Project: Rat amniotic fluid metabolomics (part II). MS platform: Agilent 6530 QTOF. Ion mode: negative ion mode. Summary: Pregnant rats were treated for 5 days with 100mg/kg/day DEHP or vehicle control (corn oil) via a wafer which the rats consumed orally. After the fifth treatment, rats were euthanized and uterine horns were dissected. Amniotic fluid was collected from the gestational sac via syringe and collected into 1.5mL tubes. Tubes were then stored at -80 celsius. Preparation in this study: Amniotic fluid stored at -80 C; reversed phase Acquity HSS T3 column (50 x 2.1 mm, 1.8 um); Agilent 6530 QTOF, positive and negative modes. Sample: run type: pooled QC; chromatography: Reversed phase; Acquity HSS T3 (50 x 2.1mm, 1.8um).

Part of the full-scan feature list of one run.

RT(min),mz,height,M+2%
22.37,482.939,1.8e3,-
22.37,480.943,1.7e3,-
22.38,421.203,9.6e3,-
22.38,464.346,6.1e3,-
22.38,436.313,1.7e3,-
22.38,377.444,1.6e3,-
22.39,546.282,5.8e3,-
22.39,353.268,4.5e3,15
22.39,639.281,3.6e3,-
22.39,568.562,1.9e3,-
22.39,714.279,1.7e3,-
22.39,375.253,1.5e3,-
22.40,351.253,3.4e3,-
22.40,764.291,3.0e3,-
22.40,910.606,1.5e3,-
22.41,447.311,6.1e3,-
22.41,702.322,4.3e3,-
22.41,624.307,3.3e3,-
22.41,818.590,2.2e3,-
22.42,832.518,1.9e3,-
22.42,339.215,8.6e3,-
22.42,354.150,5.6e3,-
22.42,792.574,5.1e3,-
22.42,329.179,3.1e3,-
22.42,912.632,2.4e3,-
22.42,626.295,2.4e3,-
22.42,307.203,2.0e3,-
22.43,748.547,1.1e4,25
22.43,356.131,7.6e3,-
22.43,375.134,4.5e3,-
22.43,400.159,3.6e3,-
22.43,816.541,2.5e3,-
22.43,414.136,2.4e3,-
22.43,355.152,2.3e3,-
22.43,313.168,2.2e3,-
22.43,878.512,1.9e3,-
22.43,560.337,1.7e3,-
22.44,467.372,9.9e3,-
22.44,346.102,9.1e3,-
22.44,477.391,9.0e3,-
22.44,357.156,8.7e3,-
22.44,573.491,7.6e3,-
22.44,559.475,7.2e3,-
22.44,582.357,5.8e3,-
22.44,706.540,5.6e3,-
22.44,739.540,5.0e3,46
22.44,348.100,4.0e3,-
22.44,363.177,3.5e3,-
22.44,285.161,3.4e3,-
22.44,607.351,3.3e3,-
22.44,342.151,3.3e3,-
22.44,347.112,2.9e3,-
22.44,608.337,2.5e3,-
22.44,372.128,1.9e3,-
22.44,344.279,1.7e3,-
22.44,334.252,1.6e3,-
22.44,721.563,1.5e3,-
22.45,514.308,1.1e4,-
22.45,516.308,4.0e3,-
22.45,957.634,3.7e3,-
22.45,915.621,3.1e3,-
22.45,610.287,3.0e3,-
22.45,608.329,2.2e3,-
22.45,403.284,2.2e3,-
22.45,287.159,1.5e3,-
22.46,441.359,1.0e4,-
22.46,457.354,9.5e3,-
22.46,528.311,8.9e3,-
22.46,187.097,6.9e3,-
22.46,581.477,5.4e3,-
22.46,171.103,4.5e3,-
22.46,423.281,3.7e3,-
22.46,606.335,2.6e3,-
22.46,736.550,2.3e3,-
22.46,365.104,2.1e3,-
22.47,449.326,4.8e3,-
22.47,626.285,2.6e3,-
22.47,622.334,5.7e3,-
22.47,546.317,4.7e3,-
22.47,341.269,2.6e3,-
22.47,551.394,2.3e3,-
22.47,414.260,1.7e3,-
22.47,900.631,1.5e3,-
22.47,494.331,1.5e3,-
22.48,810.565,4.8e3,-
22.48,425.149,3.5e3,-
22.48,822.566,1.8e3,-
22.49,337.193,9.4e3,-
22.49,662.366,6.7e3,-
22.49,401.142,6.6e3,-
22.49,601.423,5.1e3,-
22.49,786.565,4.9e3,-
22.49,663.379,4.4e3,-
22.49,420.117,3.4e3,-
22.49,633.491,3.3e3,30
22.49,402.146,3.0e3,-
22.49,359.176,2.7e3,-
22.49,453.353,2.1e3,-
22.49,647.502,2.0e3,-
22.49,415.284,2.0e3,-
22.49,731.392,1.5e3,-
22.50,639.381,8.4e3,-
22.50,407.173,7.6e3,-
22.50,577.425,7.0e3,-
22.50,134.894,6.6e3,-
22.50,682.379,5.2e3,-
22.50,398.116,4.6e3,-
22.50,323.223,4.2e3,-
22.50,889.583,3.9e3,-
22.50,397.127,3.9e3,-
22.50,783.573,3.0e3,-
22.50,707.394,3.0e3,-
22.50,392.168,3.0e3,-
22.50,531.364,2.8e3,-
22.50,826.561,2.7e3,-
22.50,872.631,2.2e3,-
22.50,891.583,2.2e3,-
22.50,654.362,1.9e3,-
22.50,939.599,1.7e3,-
22.50,375.151,1.5e3,-
22.50,647.340,1.5e3,-
22.50,534.384,1.5e3,-
22.51,485.383,9.5e3,-
22.51,594.346,6.1e3,-
22.51,406.145,5.7e3,-
22.51,335.177,4.2e3,-
22.51,612.302,4.1e3,-
22.51,657.368,4.0e3,44
22.51,413.193,3.5e3,-
22.51,475.168,3.3e3,-
22.51,598.285,2.9e3,-
22.51,584.322,2.7e3,-
22.51,824.575,2.5e3,-
22.51,660.359,2.3e3,-
22.51,504.314,2.0e3,-
22.51,464.158,1.9e3,-
22.51,529.351,1.8e3,-
22.51,405.091,1.6e3,-
22.52,609.490,9.1e3,31
22.52,623.507,8.4e3,-
22.52,582.335,3.8e3,-
22.52,411.309,3.7e3,-
22.52,450.172,3.7e3,-
22.52,459.310,3.2e3,-
22.52,415.120,2.5e3,-
22.52,479.338,1.8e3,-
22.52,365.249,5.4e3,-
22.52,664.420,3.8e3,-
22.52,375.274,3.4e3,-
22.52,539.385,3.0e3,-
22.52,543.152,1.5e3,-
22.53,171.103,8.8e3,-
22.53,487.343,5.3e3,-
22.53,464.345,5.2e3,-
22.53,265.217,3.4e3,-
22.53,468.375,2.6e3,-
22.53,355.284,1.9e3,-
22.54,550.353,1.0e4,-
22.54,157.122,1.8e3,-
22.55,508.363,2.8e3,-
22.55,985.667,2.8e3,-
22.55,914.643,2.0e3,-
22.55,704.343,2.0e3,-
22.55,986.689,1.9e3,-
22.56,560.333,9.4e3,-
22.56,654.309,7.4e3,14
22.56,637.357,4.3e3,-
22.56,368.166,3.7e3,-
22.56,614.366,3.3e3,-
22.56,626.325,2.8e3,-
22.56,648.371,2.7e3,-
22.56,842.602,2.3e3,-
22.56,834.537,2.2e3,47
22.56,360.267,1.8e3,-
22.56,940.662,1.7e3,-
22.56,906.542,1.5e3,-
22.57,383.173,9.4e3,-
22.57,817.586,9.1e3,53
22.57,634.389,9.0e3,-
22.57,609.367,8.0e3,51
22.57,451.342,7.8e3,24
22.57,507.435,6.3e3,-
22.57,289.194,6.0e3,-
22.57,374.116,5.9e3,-
22.57,389.193,5.6e3,-
22.57,844.572,5.5e3,23
22.57,373.126,4.6e3,-
22.57,597.410,4.2e3,-
22.57,659.383,4.0e3,-
22.57,398.141,3.8e3,-
22.57,606.361,3.5e3,-
22.57,799.610,3.3e3,-
22.57,607.363,2.8e3,-
22.57,440.151,2.8e3,-
22.57,867.597,2.8e3,-
22.57,580.364,2.4e3,-
22.57,291.192,2.3e3,-
22.57,588.369,1.9e3,-
22.57,668.414,1.7e3,-
22.57,912.561,1.6e3,-
